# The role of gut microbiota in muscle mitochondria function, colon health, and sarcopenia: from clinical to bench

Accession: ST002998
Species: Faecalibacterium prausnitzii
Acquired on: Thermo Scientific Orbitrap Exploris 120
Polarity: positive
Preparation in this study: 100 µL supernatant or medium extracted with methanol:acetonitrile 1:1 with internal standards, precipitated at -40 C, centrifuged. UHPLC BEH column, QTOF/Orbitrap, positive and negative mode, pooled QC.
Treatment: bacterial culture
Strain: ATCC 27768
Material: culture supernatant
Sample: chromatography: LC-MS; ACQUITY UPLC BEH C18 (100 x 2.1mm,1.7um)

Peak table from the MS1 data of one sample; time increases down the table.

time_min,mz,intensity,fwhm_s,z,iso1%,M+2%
1.93,277.1,4.7e5,5,-,-,-
1.93,541.3,3.2e5,7,-,-,-
1.93,422.3,3.2e5,11,-,-,-
1.93,718.3,3.1e5,3,-,-,-
1.93,328.2,2.0e5,5,-,-,-
1.93,254.1,1.9e5,5,-,-,-
1.94,470.3,1.4e6,4,-,-,-
1.94,351.1,5.4e5,3,-,-,-
1.94,642.3,3.7e5,8,-,-,-
1.94,554.4,2.5e5,9,-,-,-
1.94,464.2,2.4e5,6,-,-,-
1.95,672.4,2.1e6,10,1,26,-
1.95,169.1,1.9e6,3,-,-,-
1.95,242.1,1.8e6,5,-,-,-
1.95,378.2,1.7e6,4,-,-,-
1.95,332.2,1.4e6,3,-,-,-
1.95,693.4,1.1e6,13,-,-,-
1.95,435.3,1.1e6,6,1,25,-
1.95,322.2,5.8e5,6,-,-,-
1.95,731.4,5.6e5,6,-,-,-
1.95,733.4,4.8e5,3,-,-,-
1.95,490.3,4.6e5,9,-,-,-
1.95,288.2,4.3e5,7,-,-,-
1.95,711.4,3.4e5,3,-,-,-
1.95,90.0,3.2e5,7,-,-,-
1.95,347.2,2.4e5,3,-,-,-
1.95,272.2,2.3e5,11,-,-,-
1.95,706.4,2.1e5,3,-,-,-
1.96,586.4,2.8e6,5,1,36,-
1.96,564.3,2.2e6,3,1,20,-
1.96,233.1,2.0e6,3,-,-,-
1.96,544.4,1.5e6,5,1,46,-
1.96,389.2,1.2e6,3,-,-,-
1.96,287.1,8.0e5,4,-,-,-
1.96,522.3,5.5e5,3,-,-,-
1.96,639.4,4.7e5,8,-,-,-
1.96,165.0,3.9e5,13,-,-,-
1.96,432.2,2.7e5,13,-,-,-
1.96,457.2,2.5e5,3,-,-,-
1.96,244.1,2.5e5,9,-,-,-
1.97,163.1,1.2e6,3,1,21,-
1.97,338.2,1.0e6,5,1,29,-
1.97,151.1,3.0e5,5,-,-,-
1.97,512.3,2.7e5,7,-,-,-
1.98,620.4,1.9e6,3,1,44,-
1.98,181.1,1.6e6,5,-,-,-
1.98,598.3,1.2e6,3,1,38,-
1.98,350.2,1.1e6,4,-,-,-
1.98,463.2,1.0e6,6,-,-,-
1.98,524.3,7.7e5,6,-,-,-
1.98,412.2,7.3e5,3,-,-,-
1.98,82.1,2.8e5,5,-,-,-
1.98,538.3,2.7e5,6,-,-,-
2.00,261.1,2.8e6,6,1,12,-
2.00,365.2,2.6e6,5,-,-,-
2.00,489.3,1.8e6,14,-,-,-
2.00,354.1,1.7e6,5,1,23,-
2.00,582.3,1.6e6,3,-,-,-
2.00,253.2,1.5e6,5,-,-,-
2.00,461.3,8.5e5,3,-,-,-
2.00,546.4,8.0e5,4,-,-,-
2.00,507.3,8.0e5,6,1,20,23
2.00,192.1,7.5e5,4,-,-,-
2.00,271.1,7.1e5,4,-,-,-
2.00,422.3,6.8e5,8,-,-,-
2.00,416.3,3.8e5,9,-,-,-
2.00,136.1,3.7e5,5,-,-,-
2.00,584.3,3.6e5,7,-,-,-
2.00,732.4,2.7e5,6,-,-,-
2.00,437.3,2.5e5,15,-,-,-
2.00,74.6,2.2e5,10,-,-,-
2.00,568.3,2.2e5,6,-,-,-
2.00,518.3,2.1e5,9,-,-,-
2.01,188.1,3.3e6,10,1,10,-
2.01,374.2,3.1e6,5,-,-,-
2.01,635.3,1.6e6,3,-,-,-
2.01,394.2,1.0e6,5,-,-,-
2.01,259.2,9.9e5,4,-,-,-
2.01,398.2,9.3e5,9,-,-,-
2.01,616.4,6.2e5,3,1,39,-
2.01,694.4,5.5e5,14,-,-,-
2.01,396.2,5.4e5,4,-,-,-
2.01,501.3,3.7e5,5,-,-,-
2.01,719.4,2.7e5,5,-,-,-
2.01,178.1,2.4e5,7,-,-,-
2.02,106.1,3.2e6,3,-,-,-
2.02,183.1,2.4e6,3,-,-,-
2.02,310.2,2.4e6,4,1,15,-
2.02,600.3,2.3e6,5,1,35,-
2.02,592.3,1.9e6,3,-,-,-
2.02,830.5,1.2e6,3,1,50,-
2.02,211.1,1.1e6,13,-,-,-
2.02,622.3,9.7e5,4,-,-,-
2.02,384.2,5.7e5,3,-,-,-
2.02,685.4,5.3e5,5,-,-,-
2.02,172.0,4.9e5,3,-,-,-
2.02,293.1,4.8e5,3,-,-,-
2.02,477.3,3.7e5,12,-,-,-
2.02,751.4,3.0e5,7,1,60,-
2.02,737.4,2.6e5,3,-,-,-
2.02,193.1,2.1e5,9,-,-,-
2.03,657.4,3.3e6,3,1,34,21
2.03,588.4,2.3e6,5,1,36,-
2.03,362.2,1.3e6,3,-,-,-
2.03,72.1,1.2e6,5,-,-,-
2.03,455.3,1.2e6,13,1,30,-
2.03,282.1,6.6e5,5,-,-,-
2.03,566.4,4.7e5,3,-,-,-
2.03,340.2,3.1e5,4,-,-,-
2.03,784.4,2.4e5,7,-,-,-
2.03,323.2,2.0e5,4,-,-,-
2.04,216.1,2.6e6,4,-,-,-
2.04,199.1,1.5e6,4,-,-,-
2.04,358.2,8.8e5,4,-,-,-
2.04,638.3,8.1e5,3,-,-,-
2.04,770.5,2.7e5,9,-,-,-
2.05,449.2,3.1e6,7,1,23,-
2.05,408.2,2.9e6,3,-,-,-
2.05,675.4,2.7e6,3,1,36,-
2.05,415.3,1.1e6,17,-,-,-
2.05,230.1,8.9e5,7,-,-,-
2.05,802.5,8.6e5,5,1,33,-
2.05,624.3,8.2e5,2,-,-,-
2.05,562.4,7.2e5,5,-,-,-
2.05,532.3,6.1e5,5,-,-,-
2.05,260.1,4.2e5,5,-,-,-
2.05,691.4,4.0e5,4,-,-,-
2.05,704.4,3.8e5,3,-,-,-
2.05,717.5,2.9e5,5,-,-,-
2.05,643.9,2.5e5,4,-,-,-
2.05,785.4,2.4e5,4,-,-,-
2.05,762.4,2.2e5,4,-,-,-
2.06,604.3,3.1e6,3,1,31,18
2.06,703.4,8.2e5,5,1,36,-
2.06,150.1,6.8e5,3,-,-,-
2.06,265.1,6.3e5,5,-,-,-
2.06,101.1,5.9e5,4,-,-,-
2.06,142.1,5.9e5,8,-,-,-
2.06,465.2,4.8e5,17,-,-,-
2.06,739.4,4.5e5,3,1,44,-
2.06,804.4,4.0e5,4,-,-,-
2.06,875.5,3.2e5,4,-,-,-
2.06,85.1,3.1e5,9,-,-,-
2.06,203.1,2.5e5,4,-,-,-
2.06,782.5,2.1e5,3,-,-,-
2.06,472.2,2.0e5,3,-,-,-
2.06,123.1,2.0e5,13,-,-,-
2.07,378.2,1.7e6,4,1,19,-
2.07,185.1,1.5e6,4,-,-,-
2.07,275.2,1.0e6,5,-,-,-
2.07,221.1,6.7e5,3,-,-,-
2.07,526.4,6.5e5,4,-,-,-
2.07,733.4,6.2e5,3,1,67,-
2.07,515.3,4.9e5,4,1,33,-
2.07,776.5,4.6e5,3,-,-,-
2.07,487.3,4.5e5,20,-,-,-
2.07,258.1,3.9e5,4,-,-,-
2.07,478.3,3.8e5,5,-,-,-
2.07,711.4,3.6e5,4,-,-,-
2.07,639.4,3.2e5,4,-,-,-
2.07,725.4,2.6e5,5,-,-,-
2.07,768.5,2.5e5,4,-,-,-
2.07,493.3,2.2e5,4,-,-,-
2.08,401.3,2.8e6,5,1,18,-
2.08,350.2,2.3e6,5,1,16,-
2.08,149.1,2.1e6,6,-,-,-
2.08,220.1,1.2e6,3,-,-,-
2.08,683.4,7.9e5,3,-,-,-
2.08,285.2,7.3e5,3,-,-,-
2.08,754.5,6.6e5,3,1,52,-
2.08,266.2,5.2e5,4,-,-,-
2.08,705.4,5.0e5,3,-,-,-
2.08,423.3,4.4e5,6,-,-,-
2.08,618.3,4.0e5,4,-,-,-
2.08,650.4,3.8e5,3,-,-,-
2.08,176.1,3.6e5,3,-,-,-
2.08,665.4,2.9e5,9,-,-,-
2.08,645.4,2.7e5,5,-,-,-
2.08,514.3,2.6e5,7,-,-,-
2.09,227.1,3.0e6,5,1,27,-
2.09,137.1,2.5e6,6,-,-,-
2.09,116.1,1.5e6,4,-,-,-
2.09,392.2,1.3e6,3,1,15,-
2.09,655.4,1.0e6,4,1,32,-
2.09,257.1,7.6e5,5,-,-,-
2.09,479.1,7.1e5,5,-,-,-
2.09,325.2,6.4e5,4,-,-,-
2.09,353.2,6.3e5,4,-,-,-
2.09,388.2,5.5e5,5,-,-,-
2.09,525.3,5.5e5,3,-,-,-
2.09,327.1,5.3e5,4,-,-,-
2.09,446.3,5.2e5,5,-,-,-
2.09,664.4,4.1e5,4,-,-,-
2.09,321.2,3.8e5,5,-,-,-
2.09,697.4,3.6e5,3,-,-,-
2.09,485.3,3.2e5,16,-,-,-
2.09,484.3,3.1e5,3,-,-,-
2.09,820.4,3.0e5,5,1,43,-
2.09,157.1,2.7e5,5,-,-,-
2.11,247.1,3.0e6,4,1,17,-
2.11,153.0,1.6e6,3,-,-,-
2.11,273.1,8.7e5,4,-,-,-
2.11,396.2,6.9e5,3,-,-,-
2.11,175.0,5.9e5,4,-,-,-
2.11,234.1,5.5e5,3,-,-,-
2.11,555.3,5.2e5,4,-,-,-
2.11,322.2,2.9e5,3,-,-,-
2.11,701.4,2.4e5,9,1,56,-
2.12,528.3,7.8e5,8,-,-,-
2.12,502.3,6.9e5,3,-,-,-
2.12,385.2,5.2e5,5,-,-,-
2.12,519.3,5.0e5,3,-,-,-
2.12,389.2,4.4e5,4,-,-,-
2.12,151.1,3.0e5,3,-,-,-
2.12,626.3,2.9e5,7,-,-,-
2.12,687.4,2.8e5,10,-,-,-
2.12,286.1,2.5e5,4,-,-,-
2.12,403.2,2.4e5,3,-,-,-
2.12,290.1,2.1e5,3,-,-,-
2.13,368.2,3.3e6,3,-,-,-
2.13,445.3,1.4e6,8,-,-,-
2.13,458.3,1.4e6,3,-,-,-
2.13,156.1,1.4e6,3,-,-,-
2.13,533.3,1.1e6,3,1,34,-
2.13,429.2,1.1e6,3,-,-,-
2.13,300.2,9.4e5,5,-,-,-
2.13,352.2,6.9e5,4,-,-,-
2.13,430.3,6.3e5,5,-,-,-
2.13,470.3,6.2e5,3,-,-,-
2.13,668.3,5.0e5,4,-,-,-
2.13,500.3,4.9e5,5,-,-,-
2.13,289.2,4.3e5,4,-,-,-
2.13,391.2,2.3e5,5,-,-,-
2.14,181.1,1.7e6,4,-,-,-
2.14,498.3,1.4e6,4,1,24,-
2.14,324.2,1.3e6,4,-,-,-
2.14,563.2,1.2e6,4,-,-,-
2.14,596.3,1.0e6,7,-,-,-
2.14,589.3,7.4e5,3,-,-,-
2.14,624.4,6.9e5,4,1,31,-
2.14,670.3,6.8e5,3,-,-,-
2.14,685.4,6.2e5,3,-,-,-
2.14,603.4,5.5e5,3,-,-,-
2.14,397.2,3.5e5,3,-,-,-
2.14,293.1,3.0e5,4,-,-,-
2.14,194.1,2.8e5,21,-,-,-
2.14,543.3,2.7e5,6,-,-,-
2.14,570.3,2.7e5,3,-,-,-
2.14,399.2,2.6e5,5,-,-,-
2.14,547.3,2.6e5,3,-,-,-
2.14,806.5,2.1e5,3,-,-,-
2.15,441.2,2.4e6,5,-,-,-
2.15,720.4,7.1e5,3,1,54,29
2.15,269.1,6.6e5,5,-,-,-
2.15,726.4,6.3e5,3,-,-,-
2.15,713.4,5.5e5,3,-,-,-
2.15,640.4,5.2e5,7,1,40,-
2.15,647.4,4.6e5,3,1,43,-
2.15,677.4,4.4e5,9,-,-,-
2.15,837.5,4.2e5,4,-,-,-
2.15,764.5,3.5e5,2,-,-,-
2.15,120.1,3.4e5,3,-,-,-
2.15,746.4,3.0e5,7,-,-,-
2.15,794.4,2.5e5,3,-,-,-
2.16,243.1,1.2e6,5,-,-,-
2.16,526.4,1.2e6,4,-,-,-
2.16,271.2,9.4e5,9,-,-,-
2.16,70.7,8.7e5,3,-,-,-
2.16,206.1,7.9e5,3,-,-,-
2.16,597.4,7.9e5,4,-,-,-
2.16,674.3,7.1e5,3,-,-,-
2.16,590.4,7.0e5,9,1,36,-
2.16,734.5,6.2e5,3,1,55,-
2.16,760.5,5.7e5,11,-,-,-
2.16,615.3,5.3e5,3,-,-,-
2.16,728.5,4.7e5,7,-,-,-
2.16,812.5,4.6e5,3,-,-,-
2.16,687.4,4.6e5,3,-,-,-
2.16,576.3,4.5e5,3,-,-,-
2.16,943.5,3.7e5,3,-,-,-
2.16,653.4,3.3e5,3,-,-,-
2.16,626.3,3.3e5,3,-,-,-
2.16,70.8,2.9e5,3,-,-,-
2.16,945.5,2.7e5,3,-,-,-
2.16,799.5,2.7e5,3,-,-,-
2.16,709.9,2.7e5,8,-,-,-
2.16,162.1,2.4e5,2,-,-,-
2.16,923.5,2.3e5,10,-,-,-
2.16,696.4,2.1e5,6,-,-,-
2.16,649.4,1.9e5,5,-,-,-
2.16,846.5,1.9e5,5,-,-,-
2.17,313.1,2.8e6,3,-,-,-
2.17,553.4,2.4e6,5,-,-,-
2.17,274.2,6.3e5,3,-,-,-
2.17,768.5,5.9e5,3,-,-,-
2.17,865.5,4.4e5,3,1,54,-
2.17,298.2,3.9e5,8,-,-,-
2.17,1084.6,3.8e5,3,1,83,-
2.17,802.5,3.4e5,5,-,-,-
2.17,977.6,3.1e5,3,-,-,-
2.17,963.5,2.5e5,3,-,-,-
2.17,931.5,2.5e5,3,-,-,-
2.17,510.3,2.3e5,5,-,-,-
2.18,322.2,2.9e6,4,1,19,-
2.18,527.3,1.4e6,7,-,-,-
2.18,447.2,1.2e6,3,-,-,-
2.18,984.6,4.2e5,3,-,-,-
2.18,173.1,3.8e5,3,-,-,-
2.18,461.2,3.8e5,9,-,-,-
2.18,1062.6,3.6e5,3,1,62,-
2.18,832.5,2.8e5,10,-,-,-
2.18,224.1,2.7e5,3,-,-,-
2.18,755.4,2.7e5,3,-,-,-
2.18,255.1,2.5e5,4,-,-,-
2.18,456.3,2.5e5,13,-,-,-
2.19,657.4,2.7e6,4,-,-,-
2.19,165.1,8.8e5,4,-,-,-
2.19,899.6,8.1e5,4,1,40,-
2.19,334.2,6.8e5,9,-,-,-
2.19,259.2,6.5e5,3,-,-,-
2.19,679.4,5.6e5,5,-,-,-
2.19,885.5,5.5e5,4,1,61,-
2.19,933.5,4.5e5,3,-,-,-
2.19,1115.6,3.7e5,3,-,-,-
2.19,326.2,3.1e5,8,-,-,-
2.19,879.5,2.5e5,4,-,-,-
2.21,413.2,2.8e6,5,1,18,-
2.21,550.3,2.0e6,5,-,-,-
2.21,627.4,1.4e6,3,-,-,-
2.21,435.2,9.5e5,4,-,-,-
2.21,623.3,9.5e5,5,-,-,-
2.21,405.2,7.0e5,6,-,-,-
2.21,171.1,5.9e5,5,-,-,-
2.21,608.3,5.8e5,3,-,-,-
2.21,675.4,4.2e5,6,-,-,-
2.21,390.2,4.0e5,3,-,-,-
2.21,772.5,3.6e5,8,-,-,-
2.21,857.5,2.6e5,6,-,-,-
2.21,695.4,2.5e5,9,-,-,-
2.21,793.5,2.4e5,3,-,-,-
2.21,395.2,2.1e5,9,-,-,-
2.22,275.1,2.5e6,3,-,-,-
2.22,532.3,2.5e6,3,1,29,-
2.22,440.2,1.7e6,3,-,-,-
2.22,387.3,1.6e6,3,-,-,-
2.22,364.2,1.2e6,3,-,-,-
2.22,72.1,8.9e5,5,-,-,-
2.22,609.4,7.5e5,4,-,-,-
2.22,509.3,6.9e5,3,-,-,-
2.22,618.3,6.6e5,4,-,-,-
2.22,103.1,4.0e5,4,-,-,-
2.22,490.3,3.4e5,3,-,-,-
2.22,731.5,3.4e5,7,-,-,-
2.22,254.2,3.3e5,7,-,-,-
2.23,705.4,5.8e5,3,1,51,-
2.23,578.4,5.4e5,3,-,-,-
2.23,683.4,5.3e5,5,1,49,-
2.23,1036.5,4.4e5,3,1,70,-
2.23,380.2,4.2e5,6,-,-,-
2.23,820.5,3.9e5,3,-,-,-
2.23,536.3,3.5e5,3,-,-,-
2.23,968.6,2.7e5,5,-,-,-
2.24,230.1,2.5e6,4,-,-,-
2.24,574.3,1.5e6,5,-,-,-
2.24,199.1,1.5e6,3,-,-,-
2.24,279.2,1.4e6,3,-,-,-
2.24,252.1,1.3e6,4,-,-,-
2.24,628.4,9.9e5,5,1,62,-
2.24,469.3,9.7e5,7,-,-,-
2.24,673.4,8.7e5,7,-,-,-
2.24,598.3,6.3e5,3,-,-,-
2.24,754.5,5.5e5,10,1,32,-
2.24,754.0,4.9e5,5,-,-,-
2.24,837.5,4.0e5,5,-,-,-
2.24,786.5,3.4e5,9,-,-,-
2.24,649.4,3.0e5,3,-,-,-
2.24,541.4,2.9e5,13,-,-,-
2.24,91.1,2.5e5,4,-,-,-
2.24,732.0,2.5e5,7,-,-,-
2.25,185.1,1.9e6,4,-,-,-
2.25,738.5,1.2e6,6,1,48,19
2.25,361.2,1.2e6,16,-,-,-
2.25,752.5,1.2e6,5,1,30,-
2.25,378.2,9.2e5,5,-,-,-
2.25,643.4,8.9e5,3,1,29,-
2.25,263.1,8.9e5,4,-,-,-
2.25,169.1,8.7e5,3,-,-,-
2.25,691.4,7.6e5,7,1,53,-
2.25,843.5,5.5e5,4,-,-,-
2.25,712.5,5.2e5,3,-,-,-
2.25,859.5,4.3e5,3,-,-,-
2.25,775.5,4.3e5,9,1,41,-
2.25,375.2,4.3e5,3,-,-,-
2.25,821.5,4.1e5,3,-,-,-
2.25,939.5,2.4e5,5,-,-,-
2.25,539.3,2.2e5,9,-,-,-
2.26,513.3,2.1e6,5,1,30,9
2.26,167.1,7.2e5,11,-,-,-
2.26,339.2,2.1e5,5,-,-,-
2.26,702.4,2.0e5,3,-,-,-
